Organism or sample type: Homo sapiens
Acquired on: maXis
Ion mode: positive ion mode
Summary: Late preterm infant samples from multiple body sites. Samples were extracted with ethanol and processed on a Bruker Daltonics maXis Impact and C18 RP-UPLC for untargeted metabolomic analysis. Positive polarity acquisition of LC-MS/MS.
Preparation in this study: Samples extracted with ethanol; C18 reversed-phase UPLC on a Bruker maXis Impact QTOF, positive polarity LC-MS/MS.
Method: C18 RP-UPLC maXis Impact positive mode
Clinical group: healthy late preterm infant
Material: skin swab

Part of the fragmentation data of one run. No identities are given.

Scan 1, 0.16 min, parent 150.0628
[105.0353:999];[95.0505:289];[77.0389:160];[106.0389:89];[150.0614:49];[95.0287:44]

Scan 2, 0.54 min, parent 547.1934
[337.1037:999];[338.1071:206];[233.0780:165];[339.1086:35];[231.0860:15]

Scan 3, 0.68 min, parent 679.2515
[365.1356:999];[337.1046:511];[366.1375:213];[338.1088:80];[367.1398:28];[243.0990:23];[339.1068:22];[149.0582:21]

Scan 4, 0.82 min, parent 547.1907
[337.1040:999];[233.0768:161];[338.1059:149];[339.1049:29];[365.1373:19];[149.0564:13]

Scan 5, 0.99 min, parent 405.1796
[217.0746:999];[245.0687:658];[263.0801:446];[199.0633:368];[235.0840:338];[246.0733:158];[181.0506:107];[227.0580:75];[236.0901:65];[264.0814:64];[341.1637:55];[218.0762:42];[200.0674:39];[143.1074:32];[125.0949:29];[149.0577:29];[247.0664:26]

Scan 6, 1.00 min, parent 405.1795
[217.0740:999];[245.0693:759];[199.0641:435];[235.0852:377];[263.0794:337];[246.0715:101];[181.0531:87];[218.0798:71];[341.1620:71];[227.0573:68];[149.0613:56];[200.0658:46];[323.1560:26]

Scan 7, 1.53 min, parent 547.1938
[337.1045:999];[338.1087:219];[233.0783:158];[339.1146:34];[407.0555:25];[234.0838:23];[365.1397:17];[334.0909:15];[149.0540:14]

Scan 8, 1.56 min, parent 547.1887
[337.1036:999];[338.1065:232];[233.0782:152];[339.1139:35];[234.0776:16]

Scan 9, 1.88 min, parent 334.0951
[149.0588:999];[105.0341:278];[150.0633:104];[215.0225:59];[178.9995:25];[106.0381:21];[197.0100:20];[261.0270:19]

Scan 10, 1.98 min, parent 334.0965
[149.0584:999];[105.0341:212];[150.0617:102];[106.0350:35];[197.0128:32];[215.0218:24];[178.9997:20];[151.0594:16]

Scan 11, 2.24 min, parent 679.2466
[365.1350:999];[337.1018:496];[366.1390:250];[338.1055:140];[367.1384:45]

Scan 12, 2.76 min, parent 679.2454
[365.1340:999];[337.1036:502];[366.1377:242];[338.1063:159];[367.1440:27];[339.1149:18]

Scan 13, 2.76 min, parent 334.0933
[149.0586:999];[105.0331:251];[150.0627:129];[106.0367:34];[215.0193:29];[197.0157:26];[179.0014:18];[151.0662:15]

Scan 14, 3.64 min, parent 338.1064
[338.1078:999];[267.1551:434];[107.0490:208]

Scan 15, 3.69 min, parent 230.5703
[105.0339:999];[215.0215:924];[197.0108:643];[149.0586:616];[179.0001:347];[160.9900:138];[95.0494:108];[106.0368:98];[150.0622:85];[216.0235:78];[163.0255:63];[77.0391:54];[198.0152:53];[117.0011:38];[181.0359:30];[145.0160:26];[56.9673:21];[100.9907:20];[119.0013:18];[219.0143:17];[137.0108:17];[217.0213:16];[180.0033:16];[199.0078:16];[184.0038:15];[151.0675:13];[161.9889:11];[202.0130:10]

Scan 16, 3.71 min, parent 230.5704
[105.0339:999];[215.0216:817];[197.0113:536];[149.0591:513];[179.0004:312];[106.0365:124];[95.0498:115];[160.9899:115];[216.0242:83];[150.0614:76];[198.0132:47];[77.0393:47];[163.0261:45];[181.0385:30];[119.0007:26];[180.0035:25];[137.0119:25];[145.0168:24];[219.0158:21];[100.9901:21];[116.9989:20];[56.9683:16];[184.0022:16];[199.0120:13];[217.0234:13];[202.0161:11];[96.0516:11];[147.9805:11];[151.0640:10];[107.0381:10]

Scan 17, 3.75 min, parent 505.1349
[285.0620:999];[295.0471:865];[313.0575:781];[267.0516:579];[215.0216:462];[197.0116:261];[286.0676:146];[296.0504:139];[178.9998:132];[181.0475:96];[249.0430:90];[314.0595:79];[268.0566:73];[233.0762:73];[293.1367:57];[160.9891:54];[233.0296:47];[241.0321:41];[287.0690:34];[216.0257:32];[313.0060:32];[293.1707:30];[163.0279:29];[297.0512:29];[283.0298:26];[311.0783:26];[105.0326:24];[315.0673:23];[149.0645:23];[459.1367:21];[502.2656:20];[295.1179:20];[303.0706:20];[199.0607:19];[250.0445:19];[295.1517:19]

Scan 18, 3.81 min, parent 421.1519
[149.0589:999];[247.0836:634];[229.0751:190];[105.0336:188];[211.0944:116];[150.0632:92];[248.0883:78];[215.0237:65];[197.0120:64];[230.0780:46];[233.0771:44];[285.0630:44];[179.0054:38];[211.0624:35];[219.0901:35];[106.0387:34];[267.0573:33];[151.0380:26];[283.0255:26];[249.0415:26];[252.0909:23];[401.1648:22]

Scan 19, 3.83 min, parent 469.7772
[261.1081:999];[233.0748:883];[133.0847:526];[89.0608:344];[177.1129:303];[267.0539:261];[285.0615:247];[262.1191:230];[263.1187:189];[215.0218:182];[105.0345:181];[149.0581:179];[467.2546:179];[178.9981:149]

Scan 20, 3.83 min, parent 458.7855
[251.1616:999];[233.0759:936];[249.1465:265];[89.0598:130];[215.0204:129];[252.1624:116];[247.0846:96];[133.0846:94];[267.0524:68];[457.2260:67];[234.0803:64];[177.1150:61];[285.0587:60];[421.1498:57];[149.0620:55];[456.2430:51];[105.0329:46];[245.0679:45];[232.0712:44];[217.0754:43];[229.0737:42];[102.0668:40];[251.0995:39];[249.0428:38]

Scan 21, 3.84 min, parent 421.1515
[247.0831:999];[149.0580:575];[229.0724:279];[421.1505:170];[215.0229:162];[211.0648:130];[248.0826:109];[105.0333:105];[180.9871:104];[230.0756:93];[197.0103:93];[150.0580:87];[193.0016:75];[179.0011:69];[267.0549:67];[217.0774:63];[211.0919:60];[285.0638:55];[162.9744:49];[233.0745:48]

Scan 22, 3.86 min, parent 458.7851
[233.0762:999];[251.1601:623];[249.1447:370];[234.0793:146];[215.0243:131];[89.0581:74];[252.1660:73];[233.0271:71];[267.0467:69];[178.9976:65];[105.0315:63];[247.0857:63];[285.0596:63];[250.1462:61];[197.0105:53];[133.0897:51];[247.1234:51]

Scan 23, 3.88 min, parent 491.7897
[133.0866:999];[285.0606:965];[267.0506:637];[233.0736:601];[89.0586:453];[144.0751:450];[177.1109:388];[303.0289:367];[215.0199:364];[134.0869:356];[283.1448:330];[124.0803:323];[178.9988:245];[281.1703:245];[279.1547:242];[251.1585:229];[105.0356:216];[233.0239:198]

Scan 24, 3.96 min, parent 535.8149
[133.0869:999];[325.1233:839];[177.1083:514];[337.1026:463];[89.0596:356];[221.1322:271];[105.0328:249];[178.1136:236];[265.1555:200];[166.0881:189];[134.0878:187];[513.2714:180];[347.1694:176];[285.0633:171]

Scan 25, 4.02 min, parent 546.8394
[337.1031:999];[338.1062:201];[233.0760:140];[339.1080:22];[133.0865:21];[234.0828:16];[337.0135:14];[89.0603:13];[177.1114:12]

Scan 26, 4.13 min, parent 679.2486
[365.1342:999];[337.1028:536];[366.1380:265];[338.1084:122];[367.1340:37];[633.2242:34];[363.1908:21];[335.1815:21];[501.1661:20];[233.0802:17]

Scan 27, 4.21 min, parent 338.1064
[338.1084:999];[197.0084:415];[149.0555:274];[336.1773:255];[107.0516:225];[223.1011:213];[105.0320:200]

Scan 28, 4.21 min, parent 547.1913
[337.1032:999];[338.1067:261];[233.0768:179];[339.1070:29];[337.0246:16];[234.0801:14];[335.1841:14]

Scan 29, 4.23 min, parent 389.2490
[389.2500:999];[197.0090:99];[285.0611:85];[387.2352:75];[105.0356:67];[149.0598:59]

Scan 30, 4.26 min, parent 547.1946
[337.1027:999];[338.1061:226];[233.0769:145];[339.1113:37];[234.0815:23];[335.1833:19];[336.1838:11];[285.0692:10]

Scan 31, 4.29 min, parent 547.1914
[337.1031:999];[338.1081:245];[233.0779:158];[234.0819:27];[339.1096:19];[335.1788:14];[267.0540:11]

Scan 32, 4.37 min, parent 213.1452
[105.0342:999];[149.0589:493];[95.0511:121];[106.0390:102];[77.0412:63];[150.0616:59];[119.0865:52];[109.0647:36];[105.0705:34];[133.0990:34];[93.0702:30];[107.0850:30];[105.9947:27]

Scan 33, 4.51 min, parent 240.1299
[105.0335:999];[163.0746:265];[106.0375:102];[95.0489:59];[164.0776:35];[77.0392:31]

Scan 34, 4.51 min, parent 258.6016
[105.0333:999];[215.0213:647];[197.0114:453];[163.0745:445];[179.0006:215];[106.0369:123];[160.9895:108];[216.0235:49];[164.0777:47];[95.0492:40];[211.0275:39];[233.0319:39];[229.0365:33];[133.0147:32];[198.0167:31];[209.0683:25];[193.0176:22];[77.0401:22];[191.0564:21];[112.9909:21];[131.0019:20];[255.0527:19];[149.0120:18];[56.9689:18];[151.0312:18];[180.0040:18];[175.0058:16];[117.0016:11];[169.0343:11];[199.0080:10]

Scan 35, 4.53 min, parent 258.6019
[105.0336:999];[215.0215:707];[197.0110:462];[163.0746:357];[179.0010:233];[160.9906:122];[106.0363:95];[164.0786:79];[95.0497:56];[216.0254:54];[211.0283:44];[233.0322:36];[77.0408:33];[133.0154:32];[198.0146:32];[229.0353:31];[151.0287:31];[191.0604:26];[112.9897:23];[131.0012:20];[193.0180:19];[180.0074:19];[219.0162:19];[149.0104:18];[209.0705:18];[189.0439:16];[165.0216:15];[117.0002:14];[56.9670:12];[217.0265:12];[184.0032:11];[182.9945:11];[115.0036:11];[207.0560:11]

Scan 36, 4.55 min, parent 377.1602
[258.1003:999];[215.0212:257];[313.0947:240];[105.0336:195];[197.0114:167];[295.0838:128];[179.0010:75];[209.0687:64];[259.1062:58];[191.0583:47];[163.0741:43];[160.9907:35];[296.0885:23];[314.0975:22];[106.0364:21];[149.0585:20];[233.0363:20];[267.1087:19];[216.0255:18];[151.0280:17];[249.0984:16];[260.0988:14];[189.0425:13];[173.0470:13];[238.0849:13];[255.0506:13];[277.0741:12];[133.0168:11];[205.0798:10]

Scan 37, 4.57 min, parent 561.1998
[323.0793:999];[341.0892:680];[313.0948:491];[215.0219:318];[295.0840:276];[324.0799:206];[197.0109:199];[178.9995:145];[342.0895:121];[261.1081:105];[314.0997:49];[337.1077:46];[277.0747:45];[296.0858:45];[321.1675:45];[255.0518:43];[323.1391:36];[237.0403:34];[325.0796:33];[262.1103:32];[323.1804:31];[233.0329:28];[160.9921:25];[399.1098:23];[343.0923:22];[198.0146:21];[105.0313:18];[325.1920:16];[263.1164:15];[315.0965:15]

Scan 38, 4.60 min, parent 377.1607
[258.0999:999];[215.0217:500];[295.0845:311];[197.0105:257];[313.0943:231];[105.0334:199];[197.0833:183];[179.0011:171];[206.0879:117];[209.0675:85];[160.9904:66];[277.0743:61];[191.0589:57];[145.0703:54];[296.0853:50];[259.1026:50];[255.0538:49];[216.0270:31];[157.0524:30];[233.0303:26];[173.0467:22];[319.0471:21];[314.0985:20];[133.0159:19];[166.0554:19];[207.0564:19];[189.0427:18];[260.0946:18];[106.0363:17];[289.1318:17];[163.0759:16];[237.0438:16];[154.0751:15];[149.0600:14];[151.0262:14];[198.0153:14]

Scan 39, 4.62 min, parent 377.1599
[258.1001:999];[215.0214:618];[295.0835:429];[197.0112:373];[313.0938:250];[197.0819:232];[179.0008:194];[105.0331:191];[206.0876:115];[209.0676:105];[160.9908:97];[191.0575:97];[277.0735:91];[145.0686:75];[259.1012:60];[216.0258:59];[296.0870:48];[233.0327:44];[255.0526:37];[289.1304:35];[154.0752:35];[314.0970:33];[166.0559:28];[198.0141:28];[157.0512:27];[319.0499:27];[163.0753:23];[237.0422:22];[106.0376:21];[249.0977:21];[207.0537:21];[189.0418:20];[173.0479:19];[136.0658:17];[260.0955:15];[59.0515:15]

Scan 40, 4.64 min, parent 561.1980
[323.0789:999];[341.0896:956];[313.0950:570];[295.0838:414];[215.0213:351];[197.0113:248];[324.0825:162];[342.0916:149];[261.1097:127];[314.0964:101];[179.0005:90];[255.0543:86];[296.0894:80];[515.1949:76];[262.1135:60];[277.0716:49];[216.0183:44];[343.0922:43];[325.0827:43];[323.1815:40];[160.9904:38];[237.0394:35];[321.1639:34];[233.0332:27];[417.1192:27];[399.1150:26];[253.0142:23];[325.1978:23];[105.0341:20];[311.0554:18];[295.0332:16];[323.1440:16];[323.0041:16];[418.1274:16];[342.0415:14];[219.0498:14]
